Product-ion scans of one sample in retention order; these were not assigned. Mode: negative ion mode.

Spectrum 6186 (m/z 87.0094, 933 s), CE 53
60.3950 2065, 87.0093 10000

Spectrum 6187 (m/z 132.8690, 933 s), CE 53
53.1732 972, 54.4300 1020, 58.1345 1036, 67.1399 1033, 67.1621 1250, 73.5280 1301, 132.8690 10000

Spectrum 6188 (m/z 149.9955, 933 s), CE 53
56.5382 5439, 59.1181 4998, 108.5533 5444, 149.9958 10000

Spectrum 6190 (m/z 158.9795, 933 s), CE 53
59.0136 4932, 73.0297 8125, 80.9474 3228, 104.9872 10000, 132.9826 8530

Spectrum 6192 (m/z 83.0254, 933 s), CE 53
82.4872 3987, 83.0255 10000

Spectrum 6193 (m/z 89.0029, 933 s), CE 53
71.0140 10000, 87.0095 7443

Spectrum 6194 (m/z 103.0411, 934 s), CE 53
51.3299 8066, 59.0137 10000, 71.4186 8213, 83.0999 9238, 91.9761 8989

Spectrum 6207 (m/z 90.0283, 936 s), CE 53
59.4744 392, 63.6383 444, 90.0284 10000

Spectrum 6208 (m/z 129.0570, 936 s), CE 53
61.0476 2035, 67.8428 2355, 74.0966 2303, 77.2244 2168, 84.9437 10000

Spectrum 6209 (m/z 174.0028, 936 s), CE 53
61.9883 10000, 70.9369 419, 91.9729 455, 169.0294 446

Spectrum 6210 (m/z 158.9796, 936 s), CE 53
97.4391 4260, 103.9910 10000, 131.9866 9233, 137.3383 5879

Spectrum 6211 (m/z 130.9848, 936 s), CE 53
56.9203 2627, 58.9981 2908, 70.0971 2537, 74.9941 6387, 76.9008 3494, 78.9668 2747, 102.9899 10000, 126.1052 3088

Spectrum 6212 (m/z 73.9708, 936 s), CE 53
56.4940 8130, 71.2813 10000

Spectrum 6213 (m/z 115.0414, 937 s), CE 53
50.3610 9009, 58.1016 10000

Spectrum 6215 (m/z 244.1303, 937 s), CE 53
55.1870 4648, 69.1444 4280, 82.7130 4766, 83.9913 4492, 95.2270 4539, 200.1417 10000, 236.8776 5298

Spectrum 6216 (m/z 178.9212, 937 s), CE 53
53.8811 7871, 55.1140 8525, 58.9549 8125, 67.7639 9434, 86.3869 9302, 111.0055 9043, 146.4000 9463, 153.8810 10000, 171.7326 9600, 171.7480 9727

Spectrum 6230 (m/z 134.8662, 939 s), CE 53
69.5641 1240, 112.0145 1471, 115.4804 1438, 134.8668 10000

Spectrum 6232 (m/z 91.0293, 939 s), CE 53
52.5761 2164, 61.3758 2556, 64.1630 2380, 64.2437 2554, 65.8025 2295, 72.3704 2822, 74.3163 2334, 91.0296 10000

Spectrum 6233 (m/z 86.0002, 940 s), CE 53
51.6735 1830, 59.9373 2064, 61.6119 2321, 67.4993 2404, 68.2840 2175, 82.0719 2317, 86.0001 10000

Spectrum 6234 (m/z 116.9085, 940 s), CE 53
50.0766 2917, 73.0300 5005, 79.8928 3535, 99.9271 10000

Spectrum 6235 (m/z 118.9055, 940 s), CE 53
59.7038 5273, 71.9539 5396, 78.6589 5303, 81.9029 7324, 91.9768 10000

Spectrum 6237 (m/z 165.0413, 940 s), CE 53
54.5260 4971, 58.6119 6309, 64.8657 5454, 75.0091 10000, 78.8172 5776, 98.3759 7520

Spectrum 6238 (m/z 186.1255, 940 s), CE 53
59.7739 7754, 61.3226 8970, 71.5459 6646, 116.8286 7495, 140.6685 8262, 173.6498 8940, 186.1248 10000

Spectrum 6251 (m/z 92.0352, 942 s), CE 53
56.9710 591, 59.7118 704, 77.4568 752, 92.0353 10000

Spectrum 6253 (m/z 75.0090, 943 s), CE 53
52.7384 718, 59.3463 662, 68.2409 797, 72.1361 714, 72.9933 767, 75.0090 10000

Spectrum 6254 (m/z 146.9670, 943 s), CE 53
61.9882 10000, 123.9484 403

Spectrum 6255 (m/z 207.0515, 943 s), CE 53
60.0003 7109, 73.0298 8428, 82.8659 7808, 109.1495 10000

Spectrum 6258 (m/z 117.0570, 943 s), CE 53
59.0138 3938, 59.4426 4067, 63.1348 3306, 84.5538 3674, 84.8474 3835, 89.4716 3701, 96.2982 4026, 99.9268 10000, 111.5868 4243, 114.2963 4121

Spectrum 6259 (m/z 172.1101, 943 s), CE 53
83.9720 3477, 99.9268 4915, 148.9459 2883, 172.1102 10000

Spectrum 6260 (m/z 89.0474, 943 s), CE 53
71.0138 10000, 87.0095 5835

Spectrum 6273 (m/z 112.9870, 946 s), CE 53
50.1666 1010, 64.0507 1225, 67.1767 1600, 68.8583 1255, 68.9958 10000, 94.7391 1270, 102.3976 1238

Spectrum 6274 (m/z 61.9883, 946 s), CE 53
61.9882 10000

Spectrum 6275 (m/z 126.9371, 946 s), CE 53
54.4863 2201, 57.9567 2512, 82.9465 10000

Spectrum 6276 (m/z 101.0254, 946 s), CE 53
58.5925 5049, 61.1410 5322, 64.9766 4883, 73.0296 9722, 101.0254 10000

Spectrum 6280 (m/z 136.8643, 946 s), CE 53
53.0581 2157, 91.9756 2993, 93.0353 10000, 98.8756 2764, 136.8643 7212

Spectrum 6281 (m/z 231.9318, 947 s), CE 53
99.9266 10000, 111.0298 8120, 122.8988 8008, 141.1501 8838, 186.7904 8032, 211.0878 8599

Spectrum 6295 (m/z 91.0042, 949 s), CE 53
50.4661 6287, 54.0072 7044, 57.3710 7166, 66.6407 7669, 75.5421 10000

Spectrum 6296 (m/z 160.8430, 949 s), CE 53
59.0137 643, 73.0296 553, 85.0302 471, 132.9831 722, 160.8434 10000

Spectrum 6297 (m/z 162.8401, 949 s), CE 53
50.3613 351, 57.0253 351, 74.3129 428, 109.7247 448, 131.4883 444, 135.6651 467, 151.5886 494, 160.1012 430, 162.8402 10000

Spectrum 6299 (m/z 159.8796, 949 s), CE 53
131.9865 3909, 141.8692 10000, 159.8800 8687

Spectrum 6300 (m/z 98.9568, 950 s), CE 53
63.0656 526, 63.9257 487, 77.0003 510, 81.9536 3345, 84.0219 479, 91.0545 641, 98.9569 10000

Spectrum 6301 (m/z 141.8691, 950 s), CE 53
50.2162 7974, 59.3492 7817, 69.2569 8384, 72.2751 9458, 83.3523 9648, 95.9822 9731, 102.7570 10000, 129.1911 9185

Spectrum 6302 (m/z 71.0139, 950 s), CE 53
71.0140 10000

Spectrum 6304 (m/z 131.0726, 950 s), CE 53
74.9941 7861, 85.0665 10000, 87.9384 4482, 102.9899 9033, 131.0722 6274

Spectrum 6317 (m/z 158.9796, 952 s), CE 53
70.8796 864, 102.9898 10000, 116.9870 1025, 130.9849 6260

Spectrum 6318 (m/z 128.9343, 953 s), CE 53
50.1462 8096, 50.6789 7607, 52.6963 8657, 63.0414 8374, 78.0969 9277, 83.6412 8628, 121.1991 10000

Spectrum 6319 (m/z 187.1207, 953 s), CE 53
61.9882 1484, 94.8843 1139, 99.8901 1105, 115.0220 2369, 145.0997 10000, 145.1092 1675, 160.8683 1178, 187.1204 2120

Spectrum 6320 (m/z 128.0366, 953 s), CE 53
56.7557 3923, 60.8038 4092, 71.8417 3796, 85.2705 4680, 109.1057 3784, 122.8047 4109, 128.0366 10000

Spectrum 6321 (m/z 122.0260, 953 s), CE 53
54.2857 5122, 60.3987 5869, 61.4119 4712, 76.4650 5513, 94.0308 10000, 97.3619 6782, 122.0260 8247

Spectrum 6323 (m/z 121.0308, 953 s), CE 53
57.2419 2013, 58.7161 1862, 79.6367 2175, 99.6687 2135, 121.0307 10000

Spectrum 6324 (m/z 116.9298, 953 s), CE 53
58.5505 2408, 59.6488 2339, 73.0295 5103, 76.4261 2581, 81.7400 2534, 94.1333 3064, 99.9269 8438, 116.9300 10000

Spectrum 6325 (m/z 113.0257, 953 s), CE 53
52.1171 1005, 52.1472 995, 68.9958 10000, 91.9725 1223

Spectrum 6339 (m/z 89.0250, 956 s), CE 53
71.0140 273, 87.0094 191, 89.0250 10000

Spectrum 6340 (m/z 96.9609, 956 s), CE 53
79.9578 2781, 96.9611 10000

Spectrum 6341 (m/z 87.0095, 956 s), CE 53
50.5869 2095, 61.5629 2211, 61.6253 2128, 87.0094 10000

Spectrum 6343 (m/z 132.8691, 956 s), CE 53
61.3869 1201, 73.5678 1293, 81.5299 1425, 91.9735 1282, 96.9648 1214, 129.5259 1285, 132.8693 10000

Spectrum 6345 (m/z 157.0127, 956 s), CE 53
78.0267 3503, 86.1066 3584, 89.0250 10000, 91.9756 4009, 111.0602 3157

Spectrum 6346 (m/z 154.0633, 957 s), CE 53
56.0543 3086, 93.0468 10000, 133.0425 3687, 137.0368 5161, 154.0634 8828

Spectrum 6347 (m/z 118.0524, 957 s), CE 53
75.1533 8979, 80.0840 7969, 89.7461 10000, 93.7376 8071

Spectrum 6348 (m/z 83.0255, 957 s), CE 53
50.0968 4304, 51.8881 4463, 54.1808 4321, 60.1081 4299, 65.7385 4875, 76.0296 4241, 78.4989 4968, 83.0256 10000

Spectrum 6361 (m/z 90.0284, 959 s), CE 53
54.7684 457, 60.3211 366, 65.3997 384, 70.1829 403, 74.7889 485, 79.7207 440, 90.0285 10000

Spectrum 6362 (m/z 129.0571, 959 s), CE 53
84.9435 10000, 86.6483 4485, 102.5926 4573

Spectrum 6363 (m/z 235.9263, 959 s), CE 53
69.4304 7715, 87.9258 7476, 91.9753 10000, 100.4608 6660, 101.4293 6978, 132.6909 6602

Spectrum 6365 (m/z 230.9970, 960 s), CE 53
53.9893 8574, 67.0278 9541, 104.0605 10000, 180.0833 9961

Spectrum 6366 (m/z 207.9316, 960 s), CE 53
91.9736 10000, 109.1000 9985, 112.0132 7578, 135.9924 9658

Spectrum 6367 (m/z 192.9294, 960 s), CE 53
56.5029 9609, 56.7537 8315, 57.1537 6943, 59.4861 8672, 63.6352 10000, 72.2655 8423, 85.8776 9893, 88.5248 7671, 90.9095 8472

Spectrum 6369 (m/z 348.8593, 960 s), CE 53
50.4226 7598, 50.4251 7026, 70.7787 7974, 83.8330 9624, 156.5047 10000, 176.4327 9873

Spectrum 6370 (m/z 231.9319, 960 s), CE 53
65.6190 7930, 70.5467 8062, 78.6959 8721, 82.7322 7524, 91.9767 10000, 95.7680 8018, 224.4048 8413

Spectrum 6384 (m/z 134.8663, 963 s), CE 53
63.0280 3037, 66.9443 2932, 75.0090 10000, 89.0250 5396, 134.8667 9722

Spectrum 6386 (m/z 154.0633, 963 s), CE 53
51.1449 1445, 67.0383 1508, 94.0501 10000, 138.0401 4971

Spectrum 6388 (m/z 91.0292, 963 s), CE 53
54.0013 2942, 91.0295 10000

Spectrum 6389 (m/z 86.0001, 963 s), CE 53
55.9080 2336, 58.7523 2203, 66.3487 2236, 71.5011 2094, 76.1904 2732, 76.2300 2620, 86.0001 10000

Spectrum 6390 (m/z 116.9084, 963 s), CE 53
73.0296 6109, 99.9269 10000

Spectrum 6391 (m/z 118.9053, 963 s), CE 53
51.3604 9287, 53.6392 8706, 61.2722 9873, 62.6486 9795, 63.2396 9946, 76.2590 10000

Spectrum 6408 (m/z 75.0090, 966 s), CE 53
57.1069 731, 58.2304 846, 75.0091 10000

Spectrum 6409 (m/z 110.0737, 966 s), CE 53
80.0383 3398, 81.0463 2012, 91.9747 2211, 110.0739 10000

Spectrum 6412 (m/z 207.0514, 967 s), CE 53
62.6872 6040, 65.3332 4912, 91.9770 10000, 122.7275 6704, 143.9174 6440, 173.4621 6709, 198.7460 6792

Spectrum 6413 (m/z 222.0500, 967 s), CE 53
61.0065 1083, 81.0463 3257, 83.0078 1069, 93.0467 5205, 131.0975 1069, 137.0370 1833, 154.0635 10000, 194.0421 1543, 194.2358 1339

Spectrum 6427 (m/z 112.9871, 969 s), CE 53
52.7800 737, 53.3966 634, 56.7234 658, 57.2908 758, 68.9957 10000, 75.8173 823, 85.0302 854, 90.1383 812

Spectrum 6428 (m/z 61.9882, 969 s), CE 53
61.9882 10000

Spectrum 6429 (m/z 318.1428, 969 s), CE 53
60.9742 6665, 77.1564 6943, 99.9857 6719, 101.2482 7275, 147.5882 8125, 150.7449 7559, 163.0742 10000, 253.5782 8491, 256.4756 6914, 277.4299 7349

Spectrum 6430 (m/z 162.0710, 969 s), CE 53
72.0344 2639, 86.0459 1904, 86.0567 1938, 87.0542 2588, 99.0543 10000, 99.0608 4988, 100.0578 3630, 144.0478 3403, 162.0697 9849

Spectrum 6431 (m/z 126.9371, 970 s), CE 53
51.3860 1896, 63.1202 2284, 80.4517 2362, 80.5892 2484, 82.9466 10000

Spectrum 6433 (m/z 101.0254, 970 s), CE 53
59.0137 5034, 71.3631 5845, 73.0297 10000, 74.6052 5015, 95.0315 5913

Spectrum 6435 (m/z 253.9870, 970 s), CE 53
77.0842 6597, 83.0560 6440, 88.0990 5908, 93.0466 10000, 132.1644 7017, 153.8863 5840

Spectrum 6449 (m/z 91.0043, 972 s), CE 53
52.1850 6709, 64.7982 9245, 70.8943 7866, 74.4653 7667, 79.2248 10000, 84.5709 7563

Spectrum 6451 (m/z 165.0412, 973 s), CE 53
75.0088 9385, 83.1062 7388, 91.9771 10000, 165.0423 7368

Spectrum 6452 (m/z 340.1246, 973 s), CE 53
93.0467 6562, 100.0581 10000, 154.0632 8516, 163.0751 7476, 239.9215 4822, 340.1261 5928

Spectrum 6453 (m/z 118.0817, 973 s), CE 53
74.0247 10000, 83.1122 8739, 118.0817 9810

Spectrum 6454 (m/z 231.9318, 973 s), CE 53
57.9421 7280, 62.7347 7134, 74.4459 7856, 94.8103 9624, 99.9269 8770, 110.6992 8677, 168.5251 10000

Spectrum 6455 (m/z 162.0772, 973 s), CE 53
71.0207 2639, 72.0342 3248, 72.9937 3308, 99.0544 10000, 99.0605 5747, 100.0575 3741, 101.8929 3454, 113.9238 3067, 144.0473 6752

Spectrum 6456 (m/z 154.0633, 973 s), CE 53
50.2873 5269, 50.7394 4148, 75.5569 5532, 80.6587 5254, 93.0469 10000, 109.2010 5269, 128.5119 6265

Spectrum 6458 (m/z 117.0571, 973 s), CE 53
56.8350 3071, 62.2529 3689, 62.2565 2966, 68.4465 3613, 99.9268 10000, 114.7984 3330, 117.0574 6675

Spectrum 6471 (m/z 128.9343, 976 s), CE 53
53.4001 5215, 84.2559 6372, 84.9434 10000, 86.1392 5811, 90.2306 6289, 101.0351 6821

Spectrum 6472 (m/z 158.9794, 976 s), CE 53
60.8940 1783, 64.2788 1919, 76.8674 2096, 102.9900 8481, 130.9854 10000

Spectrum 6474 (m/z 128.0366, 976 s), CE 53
55.7227 5396, 58.9861 6689, 62.1986 5410, 62.8046 5596, 75.3844 6152, 94.4670 7798, 128.0371 10000

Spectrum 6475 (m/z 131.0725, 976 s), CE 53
71.0649 4150, 85.0665 4595, 97.8722 3955, 104.9256 4976, 131.0726 10000

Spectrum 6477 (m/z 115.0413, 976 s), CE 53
62.1494 8594, 66.1563 8193, 81.8651 10000, 101.8170 9028

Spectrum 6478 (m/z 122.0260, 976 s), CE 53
66.0910 4519, 94.0306 7554, 98.0247 3711, 122.0261 10000

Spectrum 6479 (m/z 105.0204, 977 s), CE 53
52.9729 8506, 53.5618 8608, 79.7518 9219, 82.6886 10000

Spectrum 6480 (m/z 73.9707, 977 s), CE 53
50.4884 8599, 66.9614 9932, 70.7326 10000

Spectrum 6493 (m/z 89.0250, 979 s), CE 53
71.0141 277, 87.0094 215, 89.0251 10000

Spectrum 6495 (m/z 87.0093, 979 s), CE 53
52.8212 2004, 52.9302 1766, 79.0229 2308, 82.5121 2257, 87.0095 10000

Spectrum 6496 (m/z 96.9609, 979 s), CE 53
55.3619 143, 59.1025 168, 65.2726 174, 75.1694 163, 78.8191 181, 78.9593 366, 79.9576 2959, 96.9610 10000

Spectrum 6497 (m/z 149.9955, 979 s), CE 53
51.9394 8560, 59.9225 8857, 59.9304 9062, 61.5589 8286, 63.5525 9175, 71.3510 9380, 78.7190 8433, 81.3990 10000, 88.5587 9629

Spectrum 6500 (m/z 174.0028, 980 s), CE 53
51.4608 825, 53.6510 821, 56.0368 779, 61.9883 10000, 78.6325 865, 87.2912 1005, 97.5775 1184

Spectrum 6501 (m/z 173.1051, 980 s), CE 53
93.9007 788, 124.8629 810, 131.0840 10000, 154.9485 2666

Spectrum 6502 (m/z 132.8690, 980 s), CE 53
61.1241 2778, 127.9348 3325, 132.8689 10000

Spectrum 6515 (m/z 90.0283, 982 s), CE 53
85.0526 417, 90.0285 10000

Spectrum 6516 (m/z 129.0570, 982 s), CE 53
84.9437 10000, 95.1505 3516, 95.6313 2966, 106.8147 3474, 124.9486 3320

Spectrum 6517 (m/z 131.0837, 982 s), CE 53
57.0889 1841, 62.9032 2078, 67.9600 1858, 85.0665 3813, 91.9766 1984, 127.9259 1981, 131.0838 10000

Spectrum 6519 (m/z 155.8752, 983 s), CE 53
52.4798 2100, 57.9755 10000, 104.0815 2012, 131.3059 2168, 139.0472 2319, 141.7368 1875

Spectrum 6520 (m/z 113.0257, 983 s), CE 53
68.9956 10000, 85.0299 2415, 91.9724 1587, 91.9778 1562, 110.8972 1362

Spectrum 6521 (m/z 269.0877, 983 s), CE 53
55.6864 4248, 74.8531 5137, 77.5759 4648, 89.0249 10000, 105.7493 5200, 207.5928 5195, 245.0424 5215, 266.6806 6104

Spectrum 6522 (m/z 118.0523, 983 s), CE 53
50.9801 7383, 58.6877 8564, 74.0250 10000

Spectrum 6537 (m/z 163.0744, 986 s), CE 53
57.0676 1836, 72.0344 3601, 84.9515 2034, 87.0540 2422, 91.9774 2115, 100.0577 10000, 145.0513 4553, 163.0747 8989

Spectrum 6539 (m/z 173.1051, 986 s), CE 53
61.9882 3459, 131.0836 3401, 132.0874 10000

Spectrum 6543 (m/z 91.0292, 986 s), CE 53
91.0294 10000

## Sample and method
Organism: Rattus norvegicus
Acquired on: Thermo Q Exactive Orbitrap
Preparation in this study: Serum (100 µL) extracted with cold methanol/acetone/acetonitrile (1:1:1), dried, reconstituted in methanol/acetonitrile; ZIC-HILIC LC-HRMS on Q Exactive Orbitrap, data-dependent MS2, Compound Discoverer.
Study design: Untargeted serum metabolomics of rats tested the effect of chronic social isolation, a depression model, and of chronic fluoxetine treatment. Group-housed control and isolated rats received fluoxetine or saline vehicle for 3 weeks.
Material: serum
Health: control (group housed)
Treatment: vehicle (saline)
Time: 3 weeks treatment
Dataset: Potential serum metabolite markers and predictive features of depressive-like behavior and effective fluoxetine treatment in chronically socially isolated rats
